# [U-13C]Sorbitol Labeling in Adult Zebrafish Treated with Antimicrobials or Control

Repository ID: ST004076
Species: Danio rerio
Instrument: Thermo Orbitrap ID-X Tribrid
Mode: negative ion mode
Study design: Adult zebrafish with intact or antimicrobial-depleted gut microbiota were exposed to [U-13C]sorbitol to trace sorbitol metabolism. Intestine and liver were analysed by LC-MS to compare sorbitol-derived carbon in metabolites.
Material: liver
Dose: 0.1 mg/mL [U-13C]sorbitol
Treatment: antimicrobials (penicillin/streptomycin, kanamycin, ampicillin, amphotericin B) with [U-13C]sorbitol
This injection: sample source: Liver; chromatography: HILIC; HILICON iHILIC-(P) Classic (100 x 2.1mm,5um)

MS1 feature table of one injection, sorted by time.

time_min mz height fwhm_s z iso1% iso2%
2.23 741.527 3.8e3 8 - - -
2.23 531.362 3.6e3 4 - - -
2.24 241.217 7.3e3 6 - - -
2.24 141.020 1.1e4 8 - - -
2.24 85.029 8.6e3 5 - - -
2.24 109.041 5.1e3 15 - - -
2.25 760.490 5.3e3 9 - - -
2.26 761.494 1.7e4 2 2 103 -
2.26 799.597 1.3e4 3 - - -
2.26 177.092 6.6e3 3 - - -
2.26 746.471 5.3e3 2 - - -
2.27 723.479 9.7e4 1 2 96 -
2.27 761.581 8.0e4 2 1 51 -
2.27 737.494 7.9e4 1 2 73 -
2.27 739.003 4.8e4 1 - - -
2.27 736.488 3.8e4 2 2 76 -
2.27 748.485 3.4e4 2 2 79 -
2.27 747.478 2.9e4 2 2 74 -
2.27 735.478 2.2e4 2 2 84 -
2.27 722.972 2.0e4 2 - - -
2.27 751.508 1.6e4 1 - - -
2.27 734.470 1.0e4 2 - - -
2.27 711.478 7.9e3 1 - - -
2.27 277.123 7.3e3 3 - - -
2.27 325.184 7.5e4 19 - - -
2.27 311.169 7.2e4 20 - - -
2.27 242.176 7.0e4 2 - - -
2.27 157.087 6.7e4 8 - - -
2.27 909.549 6.5e4 1 - - -
2.27 297.153 3.3e4 18 - - -
2.27 339.200 3.1e4 17 - - -
2.29 881.517 8.5e4 4 - - -
2.30 96.970 1.0e5 3 - - -
2.30 78.959 7.5e4 3 - - -
2.31 508.341 9.5e4 2 - - -
2.31 397.187 6.1e4 3 - - -
2.32 476.278 1.1e5 2 - - -
2.32 524.278 8.0e4 2 - - -
2.32 580.362 6.7e4 2 - - -
2.32 157.087 5.6e4 3 - - -
2.32 578.346 4.7e4 2 - - -
2.32 350.098 3.7e4 2 - - -
2.32 173.118 2.0e4 3 - - -
2.32 181.062 1.9e4 2 - - -
2.33 268.031 5.1e4 2 - - -
2.33 283.264 3.9e4 17 - - -
2.33 135.045 3.0e4 3 - - -
2.33 127.897 1.4e4 1 - - -
2.33 411.098 1.3e4 2 - - -
2.33 359.078 1.3e4 2 - - -
2.33 368.280 1.2e4 2 - - -
2.33 209.066 1.2e4 2 - - -
2.33 296.096 1.3e4 2 - - -
2.33 146.025 1.2e4 67 - - -
2.33 209.055 8.8e3 2 - - -
2.33 597.305 6.7e3 4 - - -
2.33 474.263 6.4e3 2 - - -
2.33 522.284 5.6e3 3 - - -
2.33 199.061 5.1e3 3 - - -
2.33 117.019 4.6e3 8 - - -
2.34 250.093 2.1e4 3 - - -
2.34 417.322 1.2e4 12 - - -
2.34 101.061 1.0e4 8 - - -
2.34 215.092 7.0e3 5 - - -
2.34 294.179 6.7e3 7 - - -
2.34 418.325 5.9e3 8 - - -
2.34 171.139 5.5e3 15 - - -
2.34 444.091 5.1e3 2 - - -
2.34 237.124 5.1e3 3 - - -
2.34 261.134 4.4e3 2 - - -
2.35 171.102 1.5e4 6 - - -
2.35 137.036 1.1e4 3 - - -
2.35 111.020 7.2e3 3 - - -
2.35 227.201 6.9e3 5 - - -
2.35 127.015 5.1e3 9 - - -
2.35 330.138 4.7e3 3 - - -
2.35 128.010 3.4e3 8 - - -
2.35 297.153 3.3e3 5 - - -
2.35 150.056 3.3e3 5 - - -
2.36 281.248 1.1e4 9 1 24 -
2.36 145.014 7.7e3 6 - - -
2.36 199.170 7.5e3 8 - - -
2.36 88.040 6.4e3 6 - - -
2.36 82.041 6.0e3 5 - - -
2.36 500.297 5.0e3 2 - - -
2.36 182.029 4.3e3 4 - - -
2.36 255.233 7.5e4 18 - - -
2.36 293.176 3.1e4 10 - - -
2.36 124.051 2.5e4 4 - - -
2.36 496.268 1.6e4 4 - - -
2.36 531.269 1.5e4 3 - - -
2.36 227.128 8.2e3 4 - - -
2.36 165.055 6.7e3 5 - - -
2.36 183.102 4.6e3 5 - - -
2.36 205.108 3.9e3 4 - - -
2.36 237.008 3.3e3 3 - - -
2.36 241.217 3.2e3 6 - - -
2.37 270.101 1.6e4 127 - - -
2.37 147.066 9.5e3 7 - - -
2.37 156.998 5.4e3 3 - - -
